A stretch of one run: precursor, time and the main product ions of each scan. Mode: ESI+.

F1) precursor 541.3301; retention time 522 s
{"peak_list": [[485.265,1.00],[541.331,0.65],[104.107,0.58],[339.292,0.25],[486.264,0.19],[504.347,0.17],[184.073,0.16],[340.290,0.11],[264.267,0.09],[457.212,0.08],[278.933,0.08],[485.212,0.07],[136.934,0.06],[339.217,0.06],[475.217,0.06],[105.111,0.06],[146.984,0.06],[538.336,0.06],[522.347,0.05],[180.959,0.05],[198.970,0.05],[397.286,0.05]]}

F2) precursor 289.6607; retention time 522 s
{"peak_list": [[240.100,1.00],[184.070,0.25],[255.999,0.23],[252.967,0.16],[246.092,0.14],[279.120,0.14],[237.994,0.14],[142.995,0.13],[241.073,0.12],[210.977,0.12],[241.107,0.12],[203.024,0.10],[284.025,0.10],[232.087,0.10],[274.985,0.10],[195.032,0.10],[135.105,0.09],[166.035,0.09],[265.251,0.09],[277.165,0.09],[165.023,0.09],[272.024,0.09]]}

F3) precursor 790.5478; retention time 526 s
{"peak_list": [[184.073,1.00],[605.552,0.78],[790.546,0.43],[606.558,0.37],[649.514,0.35],[650.526,0.21],[604.542,0.10],[788.524,0.09],[651.541,0.08],[607.563,0.08],[788.623,0.07],[603.526,0.07],[354.286,0.06],[142.131,0.06],[341.310,0.05],[99.118,0.05],[185.079,0.05],[636.836,0.05],[98.975,0.04],[728.240,0.04]]}

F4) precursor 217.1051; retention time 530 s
{"peak_list": [[217.105,1.00],[135.926,0.10],[173.983,0.10],[193.002,0.10],[165.048,0.09],[133.921,0.08],[185.105,0.08],[209.936,0.08],[192.976,0.07],[151.939,0.06],[92.897,0.05],[140.995,0.05],[142.954,0.05],[152.004,0.04],[195.018,0.04]]}

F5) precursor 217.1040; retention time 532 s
{"peak_list": [[217.105,1.00],[213.079,0.18],[135.924,0.18],[194.005,0.15],[100.993,0.13],[134.889,0.11],[92.951,0.10],[128.089,0.10],[147.026,0.07],[82.945,0.06],[133.932,0.06],[135.068,0.06],[192.910,0.06],[192.965,0.06],[192.996,0.06],[132.970,0.05],[155.975,0.05],[184.075,0.05]]}

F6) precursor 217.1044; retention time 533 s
{"peak_list": [[217.103,1.00],[176.958,0.10],[185.839,0.09],[86.059,0.08],[210.921,0.07],[152.971,0.06],[195.119,0.06],[133.922,0.06],[159.080,0.06],[116.974,0.05],[174.899,0.05],[194.001,0.05],[156.981,0.05],[135.924,0.04]]}

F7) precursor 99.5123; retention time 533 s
{"peak_list": [[97.010,1.00],[88.004,0.65],[89.008,0.35],[87.005,0.34],[79.997,0.30],[93.936,0.30],[96.009,0.28]]}

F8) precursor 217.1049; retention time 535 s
{"peak_list": [[217.103,1.00],[133.929,0.29],[167.039,0.13],[129.070,0.12],[191.036,0.11],[192.976,0.09],[189.039,0.09],[152.970,0.08],[169.986,0.08],[151.936,0.08],[176.948,0.08],[185.128,0.07],[116.947,0.06],[156.888,0.06],[158.009,0.06],[136.022,0.06],[192.909,0.06],[78.993,0.06],[135.941,0.06],[174.958,0.06],[191.913,0.04],[215.087,0.04]]}

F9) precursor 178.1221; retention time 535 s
{"peak_list": [[178.124,1.00],[119.055,0.10],[143.015,0.09],[164.984,0.07],[99.987,0.07],[153.932,0.06],[91.051,0.05],[136.930,0.05],[132.967,0.05]]}

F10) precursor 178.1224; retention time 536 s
{"peak_list": [[178.125,1.00],[155.974,0.12],[159.058,0.11],[120.052,0.09],[138.073,0.08],[91.050,0.07],[158.988,0.07],[149.012,0.06],[148.082,0.06],[76.959,0.06],[111.075,0.05],[136.922,0.05],[119.048,0.05]]}

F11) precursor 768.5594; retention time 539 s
{"peak_list": [[627.537,1.00],[184.074,0.83],[768.550,0.64],[628.541,0.23],[625.515,0.18],[341.305,0.18],[766.519,0.17],[624.492,0.16],[623.508,0.12],[577.525,0.11],[764.516,0.10],[81.071,0.09],[131.086,0.09],[681.905,0.08],[721.646,0.07],[765.527,0.07],[141.160,0.07],[269.223,0.07],[342.309,0.07],[629.541,0.06],[724.985,0.06],[203.182,0.06]]}

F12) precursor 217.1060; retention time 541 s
{"peak_list": [[217.104,1.00],[135.928,0.20],[151.942,0.16],[194.803,0.14],[210.997,0.14],[130.114,0.10],[204.115,0.10],[189.107,0.10],[97.991,0.10],[160.086,0.09],[91.946,0.08],[152.967,0.08],[169.939,0.08],[133.925,0.07],[141.071,0.07],[156.987,0.07],[139.071,0.07],[175.956,0.07],[140.001,0.06],[205.101,0.06],[213.844,0.05],[194.982,0.04]]}

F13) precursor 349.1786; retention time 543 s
{"peak_list": [[349.179,1.00],[89.065,0.11],[140.895,0.10],[127.069,0.09],[148.993,0.07],[279.034,0.07],[312.387,0.07],[110.978,0.07],[132.172,0.06],[281.072,0.06],[301.095,0.06],[323.913,0.06],[269.940,0.06],[297.742,0.05],[328.815,0.05],[251.875,0.05],[224.107,0.05],[231.012,0.05],[266.949,0.05],[347.163,0.05],[173.077,0.05],[274.889,0.04]]}

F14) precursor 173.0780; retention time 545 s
{"peak_list": [[173.078,1.00],[131.927,0.32],[166.990,0.16],[156.175,0.14],[141.071,0.13],[128.108,0.11],[161.988,0.11],[137.964,0.10],[130.929,0.10],[145.975,0.10],[150.016,0.09],[148.944,0.09],[155.115,0.09],[159.960,0.09],[130.917,0.08],[132.002,0.08],[113.962,0.08],[150.930,0.06],[155.957,0.06]]}

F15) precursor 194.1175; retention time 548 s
{"peak_list": [[194.115,1.00],[150.088,0.17],[135.042,0.13],[148.111,0.12],[170.941,0.12],[131.959,0.09],[136.051,0.09],[89.060,0.06]]}

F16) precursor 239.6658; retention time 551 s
{"peak_list": [[218.136,1.00],[225.146,0.49],[204.118,0.19],[165.105,0.14],[140.095,0.09],[196.102,0.09],[157.087,0.08],[217.760,0.08],[174.901,0.07],[151.088,0.07],[144.984,0.07],[218.035,0.07],[143.074,0.06],[142.060,0.06],[203.114,0.06],[212.848,0.06],[222.078,0.06],[176.096,0.05],[224.129,0.05],[181.084,0.05],[196.985,0.05],[222.117,0.05]]}

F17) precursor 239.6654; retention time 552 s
{"peak_list": [[218.133,1.00],[225.146,0.24],[204.118,0.12],[165.104,0.11],[189.094,0.07],[196.105,0.07],[167.078,0.07],[203.114,0.06],[205.164,0.06],[166.079,0.05],[157.088,0.05],[230.098,0.05],[154.130,0.04],[183.989,0.04],[226.938,0.04],[174.091,0.04],[164.127,0.04],[194.954,0.04],[201.862,0.04]]}

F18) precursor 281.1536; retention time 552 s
{"peak_list": [[136.930,1.00],[270.145,0.58],[111.118,0.31],[279.146,0.27],[173.085,0.24],[234.887,0.18],[148.195,0.18],[157.878,0.18],[197.920,0.17],[216.910,0.17],[167.086,0.15],[131.001,0.14],[176.987,0.14],[97.102,0.14],[162.950,0.14],[123.106,0.13],[139.084,0.13],[221.987,0.12],[210.969,0.11],[192.957,0.11],[233.932,0.11],[228.934,0.10]]}

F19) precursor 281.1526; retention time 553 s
{"peak_list": [[156.891,1.00],[149.020,0.79],[180.954,0.51],[136.931,0.44],[270.144,0.43],[157.892,0.40],[222.066,0.37],[125.000,0.36],[228.850,0.36],[265.068,0.34],[174.910,0.33],[190.959,0.33],[240.033,0.33],[279.069,0.32],[183.946,0.31],[192.959,0.31],[273.000,0.30],[259.893,0.29],[104.108,0.28],[139.107,0.28],[166.950,0.28],[180.047,0.28]]}

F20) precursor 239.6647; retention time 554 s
{"peak_list": [[218.137,1.00],[238.048,0.20],[226.149,0.20],[165.104,0.18],[204.103,0.18],[189.097,0.17],[225.144,0.17],[98.977,0.15],[225.072,0.15],[215.924,0.13],[118.942,0.13],[156.888,0.13],[211.209,0.11],[221.002,0.11],[216.966,0.10],[168.005,0.08],[234.930,0.06]]}

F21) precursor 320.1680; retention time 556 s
{"peak_list": [[192.954,1.00],[291.172,0.87],[136.931,0.72],[314.042,0.60],[235.996,0.55],[171.139,0.52],[169.047,0.48],[282.164,0.48],[184.071,0.46],[240.029,0.45],[133.039,0.43],[215.012,0.43],[226.095,0.43],[272.022,0.43],[139.035,0.42],[104.108,0.40],[124.999,0.37],[179.990,0.37],[231.877,0.37],[283.291,0.37],[300.159,0.37],[110.102,0.36]]}

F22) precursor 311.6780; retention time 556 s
{"peak_list": [[267.272,1.00],[95.086,0.75],[256.009,0.50],[291.175,0.43],[308.662,0.43],[109.104,0.41],[240.102,0.40],[163.019,0.37],[184.068,0.35],[299.672,0.35],[309.161,0.34],[283.291,0.32],[258.041,0.31],[298.151,0.31],[268.281,0.30],[96.089,0.29],[237.990,0.29],[310.163,0.29],[262.013,0.27],[291.695,0.27],[242.741,0.27],[198.084,0.23]]}

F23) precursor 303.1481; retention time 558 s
{"peak_list": [[88.038,1.00],[136.935,0.55],[192.960,0.49],[292.141,0.43],[106.049,0.29],[267.994,0.28],[163.957,0.26],[214.965,0.26],[241.970,0.23],[158.040,0.23],[283.129,0.22],[228.982,0.21],[292.094,0.20],[154.942,0.20],[195.970,0.19],[282.334,0.19],[95.084,0.18],[210.969,0.17],[190.960,0.16],[165.968,0.15],[245.096,0.15],[282.912,0.15]]}

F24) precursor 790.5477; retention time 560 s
{"peak_list": [[184.073,1.00],[649.520,0.54],[605.550,0.46],[650.523,0.26],[606.553,0.26],[185.075,0.16],[787.677,0.12],[603.532,0.10],[604.543,0.08],[788.618,0.08],[607.559,0.07],[651.524,0.07],[341.306,0.06],[125.001,0.06],[354.287,0.06],[247.244,0.06],[265.257,0.06],[339.289,0.05],[385.272,0.05],[788.674,0.05],[787.522,0.04]]}

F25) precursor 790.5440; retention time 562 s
{"peak_list": [[184.074,1.00],[649.522,0.34],[790.548,0.34],[605.554,0.33],[650.527,0.17],[788.616,0.11],[606.563,0.10],[603.534,0.09],[125.001,0.07],[651.522,0.07],[185.074,0.06],[787.666,0.06],[341.311,0.05],[135.119,0.05],[653.544,0.05],[265.254,0.04],[352.284,0.04]]}

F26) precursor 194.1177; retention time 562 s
{"peak_list": [[194.116,1.00],[135.054,0.16],[173.088,0.12],[123.078,0.08],[154.966,0.08],[152.002,0.07],[169.993,0.07],[133.927,0.07],[156.996,0.07],[89.060,0.06],[188.970,0.06]]}

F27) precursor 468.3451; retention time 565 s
{"peak_list": [[466.329,1.00],[294.316,0.40],[468.340,0.15],[312.326,0.12],[450.335,0.09],[295.320,0.09],[425.299,0.09],[155.014,0.09],[392.295,0.07],[466.547,0.05]]}

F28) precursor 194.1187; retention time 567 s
{"peak_list": [[194.118,1.00],[135.040,0.20],[131.001,0.16],[133.085,0.08],[100.972,0.07],[135.087,0.07],[177.055,0.07],[125.908,0.07],[170.945,0.06]]}

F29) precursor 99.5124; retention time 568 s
{"peak_list": [[97.011,1.00],[87.006,0.70],[78.998,0.60],[88.003,0.30]]}

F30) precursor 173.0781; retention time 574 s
{"peak_list": [[173.078,1.00],[131.929,0.29],[120.093,0.13],[132.957,0.10],[133.929,0.10],[82.935,0.08],[131.951,0.07]]}

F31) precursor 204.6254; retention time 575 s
{"peak_list": [[193.116,1.00],[131.001,0.69],[149.012,0.31],[167.024,0.22],[184.108,0.19],[124.120,0.13],[81.070,0.12],[137.133,0.12],[95.092,0.11],[203.124,0.09],[182.968,0.09],[202.118,0.08],[162.910,0.08],[123.113,0.07],[125.131,0.07],[184.843,0.07],[97.096,0.07],[187.117,0.06],[90.869,0.06],[132.998,0.06],[177.161,0.06],[194.115,0.06]]}

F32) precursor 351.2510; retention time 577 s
{"peak_list": [[351.252,1.00],[349.249,0.25],[184.070,0.11],[112.029,0.08],[312.193,0.08],[311.196,0.06],[349.020,0.06],[293.179,0.05],[349.734,0.05],[349.091,0.05],[233.861,0.04],[264.271,0.04],[321.074,0.04],[266.110,0.04],[223.048,0.04],[140.892,0.04],[329.185,0.04],[240.084,0.03],[110.107,0.03],[257.140,0.03],[334.347,0.03],[136.928,0.03]]}

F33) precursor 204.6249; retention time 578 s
{"peak_list": [[193.118,1.00],[149.014,0.49],[95.087,0.29],[184.108,0.29],[131.000,0.27],[109.101,0.12],[194.134,0.11],[86.976,0.11],[103.022,0.11],[111.079,0.09],[149.132,0.08],[119.001,0.07],[112.984,0.07],[150.134,0.07],[145.964,0.06],[99.082,0.06],[150.018,0.06],[131.960,0.06]]}

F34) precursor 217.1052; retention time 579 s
{"peak_list": [[217.106,1.00],[158.016,0.11],[135.924,0.09],[133.041,0.09],[153.939,0.08],[155.923,0.08],[85.041,0.08],[194.027,0.06],[81.961,0.06],[173.104,0.05],[133.929,0.04]]}

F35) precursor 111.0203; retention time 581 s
{"peak_list": [[88.005,1.00],[87.003,0.92],[97.010,0.76],[109.018,0.43],[106.015,0.33],[100.013,0.28],[99.014,0.26],[98.014,0.25],[96.011,0.14],[83.996,0.13],[78.003,0.12],[108.015,0.12],[89.003,0.11],[97.997,0.10],[78.999,0.09],[78.059,0.09],[78.082,0.08],[84.993,0.07],[106.126,0.06],[78.030,0.05]]}

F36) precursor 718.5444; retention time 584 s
{"peak_list": [[184.073,1.00],[577.523,0.87],[578.525,0.29],[247.243,0.08],[470.533,0.07],[185.073,0.06],[133.971,0.06],[575.071,0.06],[121.093,0.05],[81.075,0.05],[97.099,0.05],[400.165,0.05],[559.482,0.05],[670.030,0.05],[716.479,0.05],[387.014,0.04],[392.753,0.04],[86.098,0.04],[176.068,0.04],[298.127,0.04],[565.424,0.04],[582.880,0.04]]}

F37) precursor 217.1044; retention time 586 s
{"peak_list": [[217.104,1.00],[197.117,0.26],[158.944,0.11],[169.011,0.09],[133.931,0.09],[111.083,0.08],[206.069,0.08],[208.083,0.08],[215.130,0.08],[135.115,0.07],[199.030,0.07],[133.968,0.07],[176.021,0.06],[95.086,0.06],[133.099,0.06],[97.100,0.06],[163.987,0.05],[174.963,0.05],[176.974,0.05],[210.978,0.05],[83.085,0.05],[149.015,0.05]]}

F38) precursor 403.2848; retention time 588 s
{"peak_list": [[403.288,1.00],[311.236,0.51],[175.149,0.24],[269.225,0.19],[159.118,0.19],[184.072,0.18],[293.229,0.18],[115.973,0.18],[401.262,0.18],[203.133,0.17],[209.133,0.15],[141.074,0.13],[129.072,0.12],[215.151,0.12],[401.216,0.12],[117.067,0.11],[177.003,0.11],[367.192,0.11],[157.011,0.11],[255.086,0.11],[343.218,0.11],[225.160,0.11]]}

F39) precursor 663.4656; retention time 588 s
{"peak_list": [[663.466,1.00],[524.484,0.03],[371.049,0.03],[366.741,0.03],[184.075,0.03],[154.940,0.02],[368.197,0.02],[313.933,0.02],[614.927,0.02],[351.222,0.02],[333.121,0.02],[375.143,0.02],[189.133,0.02],[660.369,0.02],[266.015,0.02],[378.016,0.02],[485.235,0.02],[459.195,0.02],[519.406,0.02],[574.532,0.02],[661.217,0.02],[342.308,0.02]]}

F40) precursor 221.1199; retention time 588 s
{"peak_list": [[221.120,1.00],[149.011,0.34],[80.948,0.09],[175.097,0.07],[133.106,0.06],[212.107,0.06],[128.142,0.06],[190.037,0.06],[208.119,0.06],[81.070,0.06],[90.979,0.06],[149.136,0.06],[137.921,0.05],[119.084,0.05],[134.102,0.05],[191.996,0.05],[169.938,0.04],[201.164,0.04],[130.851,0.04],[202.096,0.04],[212.098,0.04],[145.074,0.04]]}

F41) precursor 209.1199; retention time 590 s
{"peak_list": [[209.121,1.00],[131.000,0.20],[125.990,0.15],[150.066,0.09],[149.011,0.08],[181.106,0.07],[95.083,0.07],[132.004,0.06],[93.069,0.05],[119.088,0.05],[132.103,0.05],[168.074,0.05],[133.099,0.05],[187.003,0.05],[144.008,0.04],[200.111,0.04],[121.104,0.04],[190.036,0.04],[186.017,0.03],[190.073,0.03],[203.178,0.03],[167.021,0.03]]}

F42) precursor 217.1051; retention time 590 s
{"peak_list": [[217.103,1.00],[183.115,0.25],[195.066,0.22],[117.072,0.13],[137.136,0.12],[102.949,0.12],[205.126,0.12],[197.115,0.11],[180.085,0.11],[176.980,0.11],[196.070,0.11],[153.977,0.10],[176.902,0.09],[98.974,0.09],[168.010,0.09],[98.106,0.09],[171.102,0.09],[136.031,0.08],[160.067,0.08],[167.021,0.08],[149.009,0.07],[161.095,0.07]]}

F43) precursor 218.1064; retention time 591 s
{"peak_list": [[181.021,1.00],[121.092,0.95],[197.117,0.95],[83.087,0.93],[95.086,0.84],[131.004,0.82],[171.062,0.64],[80.064,0.59],[155.015,0.57],[136.018,0.54],[85.052,0.52],[98.977,0.52],[97.102,0.51],[175.970,0.51],[179.011,0.51],[109.100,0.49],[155.083,0.48],[150.033,0.46],[166.979,0.46],[79.054,0.44],[174.109,0.44],[91.055,0.43]]}

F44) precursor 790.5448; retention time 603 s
{"peak_list": [[184.074,1.00],[605.551,0.19],[790.546,0.17],[788.612,0.12],[787.663,0.11],[649.520,0.11],[606.553,0.07],[650.527,0.07],[788.680,0.07],[125.001,0.06],[603.538,0.05],[786.598,0.05],[185.075,0.04]]}

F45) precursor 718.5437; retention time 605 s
{"peak_list": [[184.074,1.00],[577.517,0.46],[578.517,0.10],[125.000,0.07],[579.521,0.06],[86.096,0.05],[123.116,0.05],[265.251,0.04]]}

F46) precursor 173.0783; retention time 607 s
{"peak_list": [[173.078,1.00],[133.931,0.11],[154.964,0.09],[111.047,0.09],[148.977,0.08],[113.939,0.07],[90.905,0.07],[90.949,0.07],[115.051,0.06],[149.960,0.06]]}

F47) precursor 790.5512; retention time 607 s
{"peak_list": [[184.073,1.00],[790.542,0.23],[605.551,0.21],[787.670,0.14],[185.077,0.12],[606.549,0.11],[788.616,0.10],[649.520,0.09],[650.520,0.08],[124.999,0.06],[786.589,0.05],[788.530,0.05],[603.544,0.04],[787.595,0.04]]}

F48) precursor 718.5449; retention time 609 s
{"peak_list": [[184.073,1.00],[577.522,0.73],[718.541,0.41],[578.517,0.25],[533.392,0.06],[339.291,0.06],[532.437,0.06],[579.529,0.04],[715.543,0.04]]}

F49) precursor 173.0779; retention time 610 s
{"peak_list": [[173.080,1.00],[151.943,0.18],[149.942,0.12],[87.043,0.11],[132.100,0.11],[104.992,0.10],[145.037,0.07],[154.965,0.06]]}

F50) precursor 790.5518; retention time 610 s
{"peak_list": [[184.073,1.00],[605.549,0.20],[787.671,0.14],[649.523,0.12],[185.076,0.11],[788.615,0.10],[606.549,0.08],[650.520,0.07],[603.536,0.05],[788.526,0.04]]}

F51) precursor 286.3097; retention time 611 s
{"peak_list": [[286.311,1.00],[245.880,0.15],[113.061,0.14],[220.872,0.12],[100.041,0.10],[194.867,0.10],[124.932,0.09],[261.902,0.09],[224.925,0.08],[269.918,0.08],[136.926,0.08],[186.985,0.07],[243.864,0.07],[268.303,0.07],[192.876,0.07],[233.894,0.07],[243.888,0.07],[267.246,0.06],[206.158,0.05],[233.783,0.05],[257.129,0.05]]}

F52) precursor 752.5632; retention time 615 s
{"peak_list": [[184.073,1.00],[752.563,0.49],[389.305,0.45],[611.538,0.22],[364.259,0.18],[266.284,0.11],[749.493,0.11],[124.999,0.10],[512.306,0.08],[353.267,0.08],[578.533,0.08],[121.103,0.07],[358.320,0.07],[750.382,0.07],[119.087,0.07],[149.134,0.07],[339.298,0.06],[134.106,0.06],[577.527,0.06],[296.199,0.06],[506.363,0.06],[748.568,0.06]]}

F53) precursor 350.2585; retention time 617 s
{"peak_list": [[350.258,1.00],[313.206,0.70],[331.220,0.36],[295.193,0.26],[331.283,0.24],[239.078,0.21],[131.085,0.16],[223.048,0.15],[332.216,0.15],[133.105,0.15],[149.011,0.15],[332.295,0.15],[314.197,0.15],[135.116,0.15],[252.094,0.12],[287.213,0.12],[313.266,0.12],[121.102,0.12],[161.136,0.11],[189.171,0.11],[239.243,0.11],[247.170,0.11]]}

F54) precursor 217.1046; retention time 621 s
{"peak_list": [[217.105,1.00],[207.131,0.28],[131.002,0.19],[100.990,0.10],[135.925,0.09],[138.053,0.09],[74.938,0.07],[112.986,0.06],[81.072,0.06],[98.979,0.05],[133.937,0.05],[158.012,0.04],[153.935,0.04]]}

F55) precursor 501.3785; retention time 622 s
{"peak_list": [[501.377,1.00],[413.215,0.04],[442.259,0.03],[499.282,0.02],[476.833,0.02],[305.157,0.02],[269.129,0.01],[95.086,0.01],[103.041,0.01],[326.011,0.01],[443.302,0.01],[498.430,0.01],[133.083,0.01],[441.255,0.01],[134.089,0.01],[269.039,0.01],[361.271,0.01],[410.213,0.01],[118.923,0.01],[181.084,0.01],[251.934,0.01],[455.250,0.01]]}

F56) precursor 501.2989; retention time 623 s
{"peak_list": [[501.300,1.00],[401.713,0.03],[399.380,0.03],[206.985,0.02],[95.083,0.02],[413.221,0.02],[439.189,0.02],[443.107,0.02],[301.703,0.02],[499.286,0.02],[312.955,0.02],[320.013,0.02],[366.953,0.02],[237.105,0.02],[289.122,0.02],[459.116,0.02],[186.080,0.02],[271.155,0.02],[382.252,0.02],[339.228,0.02],[184.067,0.02],[216.973,0.02]]}

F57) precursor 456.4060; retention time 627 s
{"peak_list": [[456.404,1.00],[85.029,0.14],[397.333,0.09],[395.246,0.07],[454.298,0.06],[216.976,0.05],[184.075,0.05],[236.992,0.05],[382.198,0.05],[435.316,0.05],[99.071,0.04],[86.031,0.04],[182.917,0.04],[396.341,0.04],[140.003,0.04],[370.811,0.04],[266.107,0.03],[123.120,0.03],[161.137,0.03],[163.016,0.03],[194.123,0.03],[171.018,0.03]]}

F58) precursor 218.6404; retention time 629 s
{"peak_list": [[217.103,1.00],[207.135,0.95],[131.002,0.32],[198.125,0.26],[109.102,0.21],[149.011,0.20],[97.103,0.15],[95.086,0.12],[167.023,0.09],[122.999,0.08],[217.076,0.08],[79.053,0.08],[200.123,0.07],[100.990,0.07],[202.949,0.07],[176.054,0.06],[151.150,0.06],[195.070,0.06],[177.158,0.05],[199.127,0.05],[165.166,0.05]]}

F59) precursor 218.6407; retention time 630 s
{"peak_list": [[217.105,1.00],[207.132,0.59],[131.000,0.39],[149.012,0.13],[216.129,0.09],[91.051,0.08],[97.102,0.08],[109.100,0.08],[95.086,0.07],[198.128,0.07],[217.076,0.07],[100.989,0.07],[86.973,0.06],[207.086,0.06],[149.135,0.05],[208.133,0.05],[191.064,0.05],[79.052,0.05],[167.021,0.04]]}

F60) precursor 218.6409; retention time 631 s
{"peak_list": [[217.106,1.00],[207.130,0.63],[149.010,0.47],[198.126,0.42],[130.999,0.35],[217.078,0.19],[167.022,0.15],[121.103,0.10],[95.086,0.09],[123.113,0.08],[168.021,0.07],[81.068,0.06],[97.101,0.05],[112.989,0.04]]}

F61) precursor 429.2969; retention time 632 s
{"peak_list": [[429.297,1.00],[427.298,0.18],[376.280,0.16],[427.242,0.14],[376.779,0.09],[362.931,0.07],[246.846,0.07],[149.137,0.06],[244.170,0.06],[411.275,0.06],[335.745,0.05],[177.074,0.05],[386.252,0.05],[258.021,0.05],[371.208,0.04],[266.247,0.04],[307.980,0.04],[189.014,0.04],[219.126,0.04],[427.363,0.04],[214.985,0.04],[184.070,0.03]]}

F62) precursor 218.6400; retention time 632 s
{"peak_list": [[217.105,1.00],[207.138,0.29],[161.144,0.12],[216.142,0.09],[196.990,0.08],[163.114,0.07],[131.003,0.06],[167.019,0.06],[112.991,0.05]]}

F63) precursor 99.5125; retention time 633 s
{"peak_list": [[88.004,1.00],[97.010,0.78],[98.007,0.35],[93.937,0.30]]}

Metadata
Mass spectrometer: maXis
Run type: pooled QC
Project: CalTech murine model autism study
